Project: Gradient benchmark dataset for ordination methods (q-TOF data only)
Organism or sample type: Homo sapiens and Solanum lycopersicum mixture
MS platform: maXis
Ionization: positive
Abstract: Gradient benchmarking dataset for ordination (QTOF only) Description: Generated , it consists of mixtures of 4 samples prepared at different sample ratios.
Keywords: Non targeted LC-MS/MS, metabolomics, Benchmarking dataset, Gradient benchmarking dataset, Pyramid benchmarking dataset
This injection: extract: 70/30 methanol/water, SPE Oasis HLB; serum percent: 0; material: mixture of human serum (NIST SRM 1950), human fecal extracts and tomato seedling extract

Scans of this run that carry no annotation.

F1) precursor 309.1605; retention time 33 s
#ProductMz	Abundance
129.0253	20
151.0390	10
173.0525	10
181.0500	93
182.0493	10
220.0371	8
225.0758	89
226.0788	12
231.0645	43
232.0726	8
242.0593	10
260.0682	24
275.0903	100
276.0929	15

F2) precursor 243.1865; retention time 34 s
#ProductMz	Abundance
102.0920	21
123.1181	6
145.0506	6
146.0592	6
156.1385	13
169.0752	6
170.0598	29
180.0640	7
197.0723	100
198.0697	11
202.1096	6
215.0489	9
215.0816	68
216.0842	13

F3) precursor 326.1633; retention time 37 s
#ProductMz	Abundance
107.0503	7
108.0840	4
130.0652	4
148.0615	63
149.0696	4
162.0748	5
179.0801	4
185.0823	4
202.1008	4
220.1190	100
221.1258	10
222.1320	5
254.1057	4
326.1667	5

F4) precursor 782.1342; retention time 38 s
#ProductMz	Abundance
144.0804	100
145.0836	11
161.1062	8
162.1104	1
622.0290	22
623.0233	3

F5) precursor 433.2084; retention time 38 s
#ProductMz	Abundance
103.0601	4
121.0641	13
136.0773	6
150.0934	4
267.0119	4
284.0891	3
287.1031	3
290.1528	6
314.1623	4
333.1237	4
337.0293	3
361.1578	4
415.2147	4
433.2046	100

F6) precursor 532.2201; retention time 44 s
#ProductMz	Abundance
231.0650	5
237.0947	4
265.0866	8
275.0426	4
275.0948	17
276.0970	3
293.0815	9
294.0833	3
297.1089	9
325.1133	6
342.1109	12
473.1445	100
474.1534	31
532.2273	6

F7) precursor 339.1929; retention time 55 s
#ProductMz	Abundance
136.0769	28
137.0757	7
150.0331	6
163.0901	16
164.0649	6
174.0589	6
178.1195	7
181.0965	20
182.0793	7
196.0962	100
197.0806	28
212.8643	6
216.8610	6
265.0785	14

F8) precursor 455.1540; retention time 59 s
#ProductMz	Abundance
107.0493	27
115.0894	4
181.0886	4
182.0748	4
199.0757	100
200.0764	12
239.0675	17
255.0637	9
332.1113	7
342.7686	5
345.1170	6
349.1103	5
361.1042	7
452.2103	4

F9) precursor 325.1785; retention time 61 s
#ProductMz	Abundance
136.0757	50
137.0781	11
140.0697	7
161.0513	5
164.0714	100
165.0747	14
170.0952	5
182.0765	5
190.0874	6
214.8582	4
248.9009	5
263.9090	7
270.1237	4
281.0292	4

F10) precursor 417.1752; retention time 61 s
#ProductMz	Abundance
116.0631	6
149.0250	7
166.0723	8
183.1225	6
195.0660	6
209.9823	7
215.0830	6
222.0022	8
254.0140	7
292.1502	7
359.0814	6
399.1453	11
415.1195	7
417.1738	100

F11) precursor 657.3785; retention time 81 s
#ProductMz	Abundance
89.0624	61
215.0307	55
245.0599	59
249.1399	67
262.1352	63
339.2004	61
365.0692	59
411.9703	54
476.8681	59
495.0791	69
602.0172	65
654.3406	100
655.3511	66

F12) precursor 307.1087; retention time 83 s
#ProductMz	Abundance
105.0348	2
121.0314	2
142.0643	4
143.0654	2
146.0588	5
167.0588	3
188.0745	2
206.0790	2
233.1054	3
248.0947	2
261.1031	100
262.1057	23
263.1095	2
307.1085	26

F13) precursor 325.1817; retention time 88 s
#ProductMz	Abundance
128.0422	5
136.0763	100
137.0787	16
164.0711	94
165.0745	18
182.0764	8
182.9814	6
205.0451	7
227.0279	5
228.0380	6
235.0567	5

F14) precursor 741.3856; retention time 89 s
#ProductMz	Abundance
185.1004	5
233.1469	5
315.0950	4
334.8504	4
393.9778	4
404.0657	4
440.8684	4
459.8976	4
602.0231	4
622.0256	10
623.0617	4
705.9991	5
741.3895	100

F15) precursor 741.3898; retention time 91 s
#ProductMz	Abundance
89.0408	1
163.0383	2
164.9166	1
177.1100	2
244.1333	1
254.9298	1
263.1415	2
340.1039	1
457.9892	1
500.1458	1
602.0255	3
622.0309	3
722.4216	1
741.3899	100

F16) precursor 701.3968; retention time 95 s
#ProductMz	Abundance
161.0708	3
181.0473	8
241.0733	5
319.1160	4
328.1750	4
420.1360	4
420.8132	4
539.9953	5
602.0269	6
621.5696	5
622.0212	11
623.0339	4
644.0165	16
701.3918	100

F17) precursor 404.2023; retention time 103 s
#ProductMz	Abundance
133.0667	21
146.0643	33
185.9268	18
193.0717	100
233.0695	23
252.0735	23
261.1000	43
262.1058	24
295.1225	18
305.1506	23
336.1041	19
338.1275	49
391.1850	28
404.2054	31

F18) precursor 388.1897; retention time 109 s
#ProductMz	Abundance
105.0734	7
112.0891	11
133.0655	61
134.0665	7
163.0768	9
179.0705	6
191.0687	100
192.0779	6
221.0780	7
251.0865	7
299.0236	8
311.1255	7
353.1441	18
371.1541	8

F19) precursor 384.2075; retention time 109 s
#ProductMz	Abundance
120.0774	68
133.0854	71
160.0905	100
181.0331	74
191.0729	77
199.0609	58
216.0630	63
244.0193	54
272.0831	59
274.8932	54
317.0500	54
331.9814	64
353.1556	59
382.2058	63

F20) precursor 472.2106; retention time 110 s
#ProductMz	Abundance
151.0379	6
160.0650	7
178.0968	63
179.0883	7
184.1078	11
196.1080	100
197.1126	9
198.1204	5
218.0735	7
229.1171	5
239.0683	5
335.0736	7
454.1968	6
472.2066	14

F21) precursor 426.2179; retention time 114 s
#ProductMz	Abundance
147.0430	54
200.1015	55
210.0457	58
216.1096	56
223.0585	60
261.1234	67
275.1073	64
287.0939	56
340.1057	60
349.1755	72
350.1938	74
391.1975	100
409.1670	56
415.2000	64

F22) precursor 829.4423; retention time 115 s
#ProductMz	Abundance
136.0769	2
158.0915	2
181.0244	2
199.1773	2
203.1014	2
209.1221	2
216.1320	2
246.0947	2
303.0502	2
562.9338	2
602.0267	2
622.0331	3
644.0135	3
829.4431	100

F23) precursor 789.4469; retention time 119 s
#ProductMz	Abundance
266.0802	3
271.1536	4
286.0424	3
351.9766	3
397.9892	3
475.0509	3
490.0594	3
491.0083	3
709.8970	3
787.3671	3
789.4454	100

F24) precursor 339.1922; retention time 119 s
#ProductMz	Abundance
103.0568	2
107.0527	2
108.0838	2
122.0594	2
124.0768	2
136.0749	48
137.0807	9
164.0696	100
165.0752	12
182.0805	5
215.0879	2
264.0959	2
279.0552	2
311.1858	2

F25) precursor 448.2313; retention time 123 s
#ProductMz	Abundance
120.0810	44
133.0732	34
146.1222	38
154.0846	35
164.0747	28
291.0807	33
301.1673	28
349.1717	46
363.1369	30
391.1849	63
393.2100	35
430.3326	31
446.3229	38
448.2267	100

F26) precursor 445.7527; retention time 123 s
#ProductMz	Abundance
152.0730	35
154.0915	20
238.1225	16
251.0761	19
283.1487	19
285.1184	17
301.1549	100
302.1590	21
303.1475	23
305.1632	15
347.1816	14
427.2405	14
435.2231	19
437.2413	20

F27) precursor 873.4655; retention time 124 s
#ProductMz	Abundance
97.0318	5
157.0948	5
208.1357	6
243.1072	6
315.1158	6
352.1697	6
436.0692	6
451.1442	6
507.1693	6
589.2126	6
638.7301	7
645.0323	7
797.1987	6
873.4672	100

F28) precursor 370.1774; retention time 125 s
#ProductMz	Abundance
110.0687	7
150.0544	8
229.9270	13
232.1066	32
244.1084	22
245.1129	10
247.9348	22
313.9392	10
351.9514	7
352.1696	81
353.1680	11
353.9637	13
355.9480	9
370.1762	100

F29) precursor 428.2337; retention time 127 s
#ProductMz	Abundance
122.0660	54
133.0678	46
133.0933	48
165.0736	50
175.0826	55
240.0610	49
251.0776	50
255.0079	47
289.1207	48
323.0889	94
393.1283	75
410.2290	51
411.1066	67
428.2364	100

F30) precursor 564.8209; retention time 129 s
#ProductMz	Abundance
133.0879	100
155.0712	51
217.1034	61
261.1312	96
277.0987	40
305.1586	67
349.1820	69
393.2098	61
394.2022	37
429.2155	49
430.3347	40
437.2349	50
481.2801	41
535.7619	71

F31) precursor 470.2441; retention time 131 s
#ProductMz	Abundance
85.0879	18
87.0504	15
177.1120	23
211.1454	23
255.1247	17
305.1691	19
313.1402	18
347.1866	20
375.1992	17
391.2046	29
393.2082	24
437.2321	18
438.2506	19
470.2501	100

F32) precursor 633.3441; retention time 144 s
#ProductMz	Abundance
177.1129	9
261.1324	9
343.1662	26
344.1730	92
349.1782	9
393.2092	11
437.2332	16
469.2552	13
481.2656	10
512.2343	13
630.3278	10
630.8304	11
631.3351	8
633.3393	100

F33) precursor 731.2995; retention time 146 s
#ProductMz	Abundance
107.0487	20
130.0640	15
188.0721	25
200.0687	8
294.1121	100
295.1196	15
296.1241	7
311.1410	29
312.1392	10
379.1232	5
400.1578	34
401.1594	8
417.1859	33
622.0305	6

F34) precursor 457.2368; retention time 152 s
#ProductMz	Abundance
155.0708	3
157.0639	13
185.0604	18
186.0609	5
217.1078	2
229.0506	100
230.0537	13
231.0532	2
251.0772	2
331.0861	2
377.1062	2
393.2107	2
414.2991	3
437.2352	4

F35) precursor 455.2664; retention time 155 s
#ProductMz	Abundance
133.0655	8
163.0877	11
179.0804	8
185.0598	15
229.0515	86
230.0517	9
271.1456	29
272.1559	8
288.1684	28
289.1772	10
330.1823	100
331.1856	22
393.1083	9
455.2690	10

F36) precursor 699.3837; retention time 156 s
#ProductMz	Abundance
133.0866	12
177.1115	8
199.0978	8
287.1526	7
305.1567	13
349.1849	14
393.2087	10
437.2349	15
481.2667	18
525.2966	12
696.3785	11
696.8788	10
697.3680	7
699.3818	100

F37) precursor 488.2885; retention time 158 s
#ProductMz	Abundance
110.0695	5
123.0442	4
178.0599	3
178.0962	25
179.0984	3
180.1029	5
184.1093	8
196.1089	100
197.1079	7
277.0971	3
282.0939	3
474.3603	11
482.2631	3
488.2838	8

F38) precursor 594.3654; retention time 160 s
#ProductMz	Abundance
120.0820	7
177.1012	23
179.1157	6
303.1479	7
303.1746	12
343.1813	10
344.1979	89
345.2042	9
460.1452	14
469.2823	100
470.2865	45
471.2888	13
533.1834	41
534.1887	22

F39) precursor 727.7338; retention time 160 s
#ProductMz	Abundance
120.0823	16
129.1058	8
136.0751	10
187.1451	100
188.1531	8
215.1393	8
230.0797	18
261.1621	6
277.1600	8
330.1658	7
349.1518	10
490.2332	7
573.2775	6
622.0333	10

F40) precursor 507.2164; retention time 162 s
#ProductMz	Abundance
133.0665	20
144.0835	16
154.0616	18
158.0991	100
165.0544	83
168.0814	15
188.0702	35
189.0699	11
214.0881	54
231.1129	48
285.1143	37
286.1099	15
303.1201	16
505.3060	10

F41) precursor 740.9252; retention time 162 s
#ProductMz	Abundance
133.0836	100
173.0799	25
177.1121	56
217.1098	31
331.1818	25
349.1885	47
393.2102	56
394.2075	26
438.2361	32
481.2674	71
525.2910	45
602.0244	38
622.0421	32
684.3696	29

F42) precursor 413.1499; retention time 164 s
#ProductMz	Abundance
107.0504	17
144.0826	2
159.0906	2
202.0951	3
248.1079	7
252.1058	4
260.0935	2
261.1031	14
262.1041	7
294.1167	6
367.1452	100
368.1494	27
369.1556	5
413.1527	76

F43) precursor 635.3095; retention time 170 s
#ProductMz	Abundance
107.0528	3
129.1045	3
198.1104	3
343.1299	33
344.1424	4
345.1460	3
346.1390	3
450.1973	3
510.2254	100
511.2258	18
512.2347	4
576.3932	4
622.0197	3
635.3083	20

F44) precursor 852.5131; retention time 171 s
#ProductMz	Abundance
852.2886	1
852.5083	100

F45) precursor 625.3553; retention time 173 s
#ProductMz	Abundance
344.1736	3
393.9728	3
415.9710	3
455.9875	3
468.2480	8
469.2537	3
475.9925	3
477.9907	6
540.0072	15
541.0098	4
558.0205	5
593.3339	6
622.0289	100
623.0322	31

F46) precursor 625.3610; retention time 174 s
#ProductMz	Abundance
344.1731	6
393.9720	4
413.9765	3
455.9878	3
468.2493	12
469.2542	4
475.9958	4
477.9911	6
540.0071	15
541.0115	4
558.0185	5
593.3350	6
622.0305	100
623.0339	32

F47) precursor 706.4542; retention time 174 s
#ProductMz	Abundance
120.0797	3
133.0901	3
136.0747	3
181.0497	3
227.1748	3
255.0356	3
260.1259	3
331.1784	3
404.2187	3
417.2065	3
602.0206	8
622.0357	3
644.0295	3
706.4518	100

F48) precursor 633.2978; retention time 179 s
#ProductMz	Abundance
345.1798	20
383.1289	47
399.1006	11
401.1389	97
402.1461	11
464.2176	8
470.2594	19
508.2072	100
509.2143	43
526.2288	12
595.3485	28
596.3497	12
622.0281	17
633.2972	57

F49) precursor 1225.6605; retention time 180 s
#ProductMz	Abundance
300.9667	3
357.1329	3
401.1700	3
429.1071	3
470.2632	7
593.3364	6
595.3492	100
596.3561	44
597.3585	6
633.2971	8
634.2996	5
861.9922	3
1222.0073	10
1222.9824	7

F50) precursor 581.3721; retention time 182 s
#ProductMz	Abundance
152.1050	4
166.0846	4
303.1721	3
330.1950	7
331.2012	43
332.2032	12
333.2100	3
456.2154	3
456.2863	100
457.2896	28
458.2878	6
579.2787	3
579.3373	3
581.3729	51

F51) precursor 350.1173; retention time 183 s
#ProductMz	Abundance
165.0784	14
166.0824	12
223.0998	11
230.0679	12
244.0540	16
245.0607	15
248.0726	12
259.0773	100
260.0824	42
261.0763	18
276.0782	50
277.0817	17
286.0621	14
350.1182	16

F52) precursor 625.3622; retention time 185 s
#ProductMz	Abundance
344.1732	3
393.9716	4
415.9728	3
455.9895	4
468.2500	8
469.2533	3
475.9964	4
477.9920	7
540.0076	15
541.0101	5
558.0192	5
593.3346	6
622.0295	100
623.0320	31

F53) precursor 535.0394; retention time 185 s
#ProductMz	Abundance
188.0732	26
201.9619	7
282.9583	4
293.9543	12
300.9929	9
301.9826	17
302.9865	100
303.9846	18
319.9879	14
347.9740	7
348.9761	45
349.9846	7
350.9790	5
535.0466	4

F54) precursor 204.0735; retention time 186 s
#ProductMz	Abundance
139.0544	52
140.0511	22
152.0594	32
166.0676	28
167.0735	100
168.0786	30
173.0119	25
175.0313	35
178.0739	25
189.0195	35
191.0043	27
194.0632	46
195.0674	35
200.0249	19

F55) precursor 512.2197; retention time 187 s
#ProductMz	Abundance
107.0505	22
155.0824	5
236.1111	14
250.1263	7
276.1066	6
277.1190	7
287.1411	6
367.1454	100
368.1482	26
395.1410	13
413.1529	5
466.2185	7
467.2037	7
512.2177	55

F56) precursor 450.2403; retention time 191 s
#ProductMz	Abundance
128.0708	5
161.1322	4
250.1131	7
251.1177	6
255.2132	4
265.1339	4
310.1314	8
325.1551	100
326.1586	24
429.3203	5
430.3321	48
431.3361	22
432.3412	4
450.2433	5

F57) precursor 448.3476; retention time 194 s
#ProductMz	Abundance
100.0763	2
128.0710	18
140.1068	2
147.1178	1
156.1023	2
161.1342	3
255.2112	6
256.2146	1
273.2218	4
274.2270	2
325.1577	2
430.3324	100
431.3354	30
432.3390	4

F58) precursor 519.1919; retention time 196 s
#ProductMz	Abundance
107.0505	9
121.0277	2
252.1075	3
261.1035	2
265.1364	2
357.1566	3
367.1441	13
368.1493	3
374.1835	5
400.1529	6
473.1839	33
474.1892	9
475.1914	4
519.1918	100

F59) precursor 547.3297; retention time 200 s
#ProductMz	Abundance
126.0920	4
225.1378	3
271.1466	7
272.1514	32
273.1567	5
297.1610	31
298.1685	100
299.1727	24
420.2271	4
422.2460	54
423.2490	23
424.2555	5
545.3122	2
547.3296	32

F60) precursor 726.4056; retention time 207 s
#ProductMz	Abundance
169.1345	40
197.1281	42
199.1103	33
201.1220	17
227.1029	100
245.1310	17
249.1241	18
296.1972	38
326.1707	34
342.1739	21
395.2667	18
427.2698	17
455.2661	27
583.3305	36

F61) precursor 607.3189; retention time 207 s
#ProductMz	Abundance
98.0959	11
124.0746	14
168.1022	12
180.1029	100
181.1048	12
182.0816	14
299.1812	16
303.1760	20
304.1749	17
357.1781	21
358.1887	36
482.2248	12
482.2681	12
483.2701	13

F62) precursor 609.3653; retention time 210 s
#ProductMz	Abundance
126.0934	3
166.0882	2
180.1047	18
194.1172	3
358.1906	5
359.1952	56
360.1994	18
482.1436	7
484.2803	100
485.2818	30
486.2884	4
593.3285	3
607.2247	3
609.3637	45

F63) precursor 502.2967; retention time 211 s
#ProductMz	Abundance
145.0708	2
169.0545	2
172.1490	2
191.1049	2
216.0095	2
250.1033	2
337.0680	2
373.1038	2
382.2661	2
382.3485	100
383.3018	2
383.3524	22
384.3566	6
502.2976	28

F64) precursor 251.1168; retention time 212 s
#ProductMz	Abundance
107.0344	3
109.0497	3
119.0337	1
134.0467	53
135.0502	4
150.0024	3
152.0575	4
165.0247	20
167.0235	8
182.0504	100
183.0501	7
184.0498	4
194.0486	6
251.1149	1

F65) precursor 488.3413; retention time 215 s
#ProductMz	Abundance
147.1182	10
159.1138	7
253.1961	14
254.2012	8
257.1930	7
271.2091	100
272.2089	14
273.2263	12
381.2804	28
410.3053	15
428.3198	57
429.3278	23
472.3407	9
488.3470	25

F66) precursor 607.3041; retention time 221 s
#ProductMz	Abundance
148.0742	10
202.0849	11
315.0493	12
321.1582	30
322.1635	31
323.1709	30
402.2560	10
446.2394	57
447.2461	36
448.2581	39
480.1281	23
481.1287	10
571.3234	100
572.3305	40

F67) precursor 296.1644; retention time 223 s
#ProductMz	Abundance
126.0935	57
160.0743	41
184.1084	34
197.1081	90
211.1214	100
212.1376	35
229.1380	34
239.1177	46
240.1255	63
241.1294	33
253.1383	50
256.1164	47
271.1517	43
287.1389	38

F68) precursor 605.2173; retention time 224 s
#ProductMz	Abundance
148.0778	5
166.0868	27
180.1008	8
287.1362	3
315.0486	26
316.0502	5
322.1600	4
446.2359	3
448.2644	4
480.1309	100
480.2116	4
481.1356	31
482.1315	7
571.3304	9

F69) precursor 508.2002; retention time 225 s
#ProductMz	Abundance
133.0650	39
151.0361	7
153.0559	14
165.0546	100
188.0704	9
232.0989	12
255.2119	7
273.2215	10
285.1139	58
303.1263	22
410.3077	28
411.3148	24
412.3236	7
430.3354	8

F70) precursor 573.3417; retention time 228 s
#ProductMz	Abundance
148.0737	17
189.0519	13
208.0966	25
225.0557	23
239.0717	12
323.1754	52
333.1101	17
354.1312	25
361.1088	31
448.2555	100
449.2540	22
474.1946	23
490.1856	42
573.3441	32

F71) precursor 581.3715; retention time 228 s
#ProductMz	Abundance
257.1702	17
285.1561	10
299.1745	31
300.1833	48
301.1879	15
408.2253	9
422.2444	44
423.2521	44
424.2607	100
425.2657	27
547.3318	7
549.3479	49
550.3455	13
551.3475	8

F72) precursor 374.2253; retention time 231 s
#ProductMz	Abundance
122.0945	5
220.1007	21
221.1082	28
222.1182	4
235.1230	40
236.1282	13
247.9349	6
249.1385	56
250.1475	100
251.1501	19
267.9368	4
309.9567	4
327.9571	4
332.9018	4

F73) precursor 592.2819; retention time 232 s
#ProductMz	Abundance
297.1177	20
299.1373	41
420.2279	37
421.1863	13
421.2305	78
422.2406	46
430.3289	21
452.3136	13
465.2187	14
466.2313	51
467.2397	32
470.2656	28
512.3357	100
513.3451	28

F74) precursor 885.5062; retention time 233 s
#ProductMz	Abundance
155.0702	9
156.0810	7
243.0834	6
343.1682	21
344.1300	6
344.1616	6
466.2307	16
468.2433	17
469.2493	8
593.3303	11
760.4210	24
761.4195	20
883.4820	12
885.5126	100

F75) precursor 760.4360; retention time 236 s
#ProductMz	Abundance
129.1020	10
136.0753	6
155.0677	7
163.0811	6
180.1058	10
201.1227	5
343.1661	100
344.1682	35
468.2550	46
469.2453	9
470.2767	5
472.1749	5
602.0220	5
760.4350	33

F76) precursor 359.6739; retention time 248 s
#ProductMz	Abundance
109.0989	12
110.0712	100
148.0492	12
156.0794	24
222.1157	36
223.1199	16
224.1293	11
226.0912	11
229.1234	21
231.1180	13
242.1352	18
252.1265	56
259.1306	13
341.2514	11

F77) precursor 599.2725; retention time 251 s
#ProductMz	Abundance
180.1022	22
235.0621	8
308.1313	17
309.1423	8
314.1378	36
346.1818	8
378.1446	8
406.1003	10
470.2716	10
471.2541	9
473.1671	8
597.2453	16
597.3133	13
599.2759	100

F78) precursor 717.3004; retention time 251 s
#ProductMz	Abundance
120.0818	4
129.0990	4
155.0730	4
173.0749	3
180.1010	13
279.1486	4
563.2648	4
579.2573	4
580.2697	9
581.2712	8
582.2848	4
595.3248	3
673.3145	3
717.2935	100

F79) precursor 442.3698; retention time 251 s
#ProductMz	Abundance
105.0725	16
126.0922	11
137.0586	7
149.1352	12
166.0911	9
197.0534	8
202.1105	11
255.0648	7
268.1310	7
280.1352	7
318.1487	8
359.2446	8
440.1879	8
442.3700	100

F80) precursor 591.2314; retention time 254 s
#ProductMz	Abundance
168.1036	16
180.1005	16
299.0575	100
299.1335	11
299.1614	8
300.0605	22
301.1522	19
428.3198	10
450.3054	9
464.1358	9
466.1534	17
466.2287	9
510.3217	20
589.3471	9

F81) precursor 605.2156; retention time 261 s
#ProductMz	Abundance
126.0908	2
168.1010	2
289.1554	3
315.0483	24
406.0921	9
407.0992	3
434.1203	3
479.1226	11
480.1296	100
480.2542	4
481.1350	27
482.1394	5
603.1961	3
605.2075	4

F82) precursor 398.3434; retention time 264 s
#ProductMz	Abundance
98.0969	1
398.3427	100

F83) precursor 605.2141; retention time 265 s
#ProductMz	Abundance
126.0923	2
311.1396	3
312.0893	3
315.0522	18
316.0593	4
406.0929	5
478.1118	3
478.2384	3
479.1220	5
480.0464	3
480.1320	100
481.1372	28
482.1446	4
605.2145	4

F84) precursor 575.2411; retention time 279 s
#ProductMz	Abundance
126.0899	5
155.0715	4
166.0868	7
255.1483	5
304.1292	5
312.0912	6
313.0908	3
330.0998	69
331.1085	11
450.1575	100
451.1001	4
451.1599	24
573.2867	4
575.2459	8

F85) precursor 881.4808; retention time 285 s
#ProductMz	Abundance
120.0836	9
155.0725	8
213.1084	7
229.1947	7
464.1700	10
464.2197	100
465.1554	6
465.2190	31
554.1521	6
589.2552	9
589.3008	50
590.3090	24
591.3234	9
881.4833	17

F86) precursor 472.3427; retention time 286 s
#ProductMz	Abundance
131.0864	6
149.0982	18
161.1350	19
163.1133	7
177.1284	7
271.2071	100
272.2092	21
383.2929	25
394.3152	19
395.3118	8
412.3245	84
413.3242	24
454.3390	12
472.3429	18

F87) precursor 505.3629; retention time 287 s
#ProductMz	Abundance
149.0950	2
166.0891	2
227.1579	2
241.1709	6
242.1735	2
255.1853	83
256.1920	100
257.1984	24
258.2030	4
380.2694	17
381.2773	17
382.2754	10
383.2891	2
503.3428	6

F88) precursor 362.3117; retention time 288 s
#ProductMz	Abundance
91.0573	30
163.1127	6
169.1331	6
195.9259	6
247.9182	6
270.2444	100
271.2441	19
272.2226	7
291.2761	17
301.1923	6
313.2448	6
318.2920	6
339.2229	6
343.0909	6

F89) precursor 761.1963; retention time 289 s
#ProductMz	Abundance
137.0220	8
155.0728	10
168.1023	12
180.1034	10
213.1064	8
293.1508	8
565.1913	8
581.3005	7
624.1756	100
625.1665	28
626.1631	31
627.1750	23
628.1697	12
761.2049	22

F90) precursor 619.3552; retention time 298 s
#ProductMz	Abundance
148.0732	11
202.0835	57
203.0880	6
315.1679	100
316.1725	17
327.1682	28
393.9718	10
413.9782	7
455.9886	10
475.9945	12
477.9904	21
540.0062	54
558.0166	18
619.3472	17

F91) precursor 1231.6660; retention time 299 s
#ProductMz	Abundance
155.0708	3
331.1346	3
349.1433	6
367.1585	7
456.2198	13
457.2217	3
510.2296	44
511.2339	13
512.2336	3
633.2987	3
635.3157	100
636.3176	35
637.3214	7
1231.6738	49
